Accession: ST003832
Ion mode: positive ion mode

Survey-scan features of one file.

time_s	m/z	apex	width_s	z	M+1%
377	141.066	1.9e6	18	1	6
377	83.060	6.3e5	135	-	-
379	100.112	8.5e5	68	-	-
389	132.102	2.9e6	17	-	-
389	139.119	1.9e6	18	-	-
391	104.071	5.4e5	50	-	-
392	178.123	6.9e5	27	1	10
397	102.128	1.0e6	18	1	6
398	139.119	1.4e6	20	-	-
400	202.119	2.4e6	33	1	8
400	203.139	5.9e5	20	1	10
403	173.056	1.8e6	21	1	6
406	292.113	1.2e6	20	1	10
407	307.113	2.3e6	29	1	13
412	120.066	7.8e6	15	-	-
413	118.086	5.1e6	24	1	6
413	124.100	3.6e6	20	-	-
415	174.040	1.4e6	21	1	7
415	117.074	1.0e6	6	-	-
415	77.091	8.8e5	20	-	-
416	122.084	5.4e6	6	-	-
416	70.065	5.9e5	6	-	-
418	230.186	1.7e6	11	1	12
422	88.112	2.3e6	14	1	5
424	116.066	5.3e5	16	-	-
425	116.067	5.4e5	22	-	-
427	70.065	1.6e6	21	1	6
427	205.118	9.3e5	15	1	9
427	165.051	7.7e5	29	1	10
427	241.154	6.8e5	19	1	17
427	226.122	5.4e5	16	-	-
428	170.129	1.1e6	9	1	7
430	117.074	3.8e6	9	1	11
431	122.084	1.6e7	15	-	-
431	474.125	3.5e6	12	1	17
431	261.071	1.4e6	39	1	11
431	554.151	1.3e6	9	1	25
431	479.081	1.2e6	15	1	17
431	572.162	7.5e5	10	1	25
431	75.075	7.0e5	22	-	-
431	687.224	6.3e5	9	1	30
433	116.071	7.3e7	22	1	0
433	117.074	4.4e6	10	1	3
433	456.115	3.0e6	10	1	18
433	396.093	1.7e6	63	1	13
433	271.092	1.1e6	9	1	11
433	438.104	1.1e6	10	1	16
433	191.103	7.9e5	9	-	-
433	473.128	7.6e5	12	-	-
433	121.081	6.2e5	21	-	-
433	455.118	6.0e5	12	-	-
434	462.124	3.2e6	9	1	19
434	364.087	2.6e6	9	1	14
434	347.060	1.5e6	9	1	13
434	157.061	1.3e6	7	1	8
434	194.048	1.0e6	9	-	-
434	405.113	8.2e5	9	1	15
434	139.050	8.2e5	9	-	-
434	468.137	6.1e5	9	1	19
437	234.097	2.1e6	15	1	11
439	247.092	2.0e6	15	1	9
442	442.099	2.1e6	36	-	-
443	165.055	2.6e6	13	1	9
443	188.101	6.3e5	13	-	-
445	192.108	1.7e7	15	-	-
445	182.081	1.2e7	13	1	10
445	174.085	3.2e6	13	-	-
445	145.100	2.9e6	13	-	-
445	136.076	2.4e6	13	1	9
445	191.105	1.3e6	13	-	-
445	130.068	9.1e5	13	-	-
446	262.092	1.8e6	18	1	11
446	454.177	1.4e6	13	1	13
446	275.087	1.1e6	24	1	14
446	444.149	9.7e5	13	1	21
448	378.139	3.5e6	18	1	16
448	321.128	8.3e5	21	1	15
448	384.152	7.0e5	15	1	10
448	424.088	6.4e5	45	1	16
449	189.087	3.4e6	13	1	8
449	245.065	2.5e6	22	1	11
449	285.057	6.7e5	22	1	12
451	263.076	1.1e7	22	1	11
451	399.145	5.6e5	23	-	-
452	120.066	2.5e6	6	-	-
452	89.034	1.6e6	4	-	-
452	382.134	5.5e5	21	1	15
457	162.112	7.9e6	15	1	8
457	206.102	5.9e6	15	1	8
457	221.113	2.4e6	32	1	9
457	327.103	7.6e5	26	1	12
460	208.045	1.9e6	24	-	-
460	144.029	6.1e5	23	-	-
461	230.027	4.9e6	26	1	7
461	225.071	4.7e6	23	1	6
461	89.034	4.3e6	14	1	2
461	190.035	2.9e6	23	1	7
461	146.118	1.7e6	14	1	7
461	217.082	7.8e5	18	1	10
461	246.001	6.2e5	26	1	9
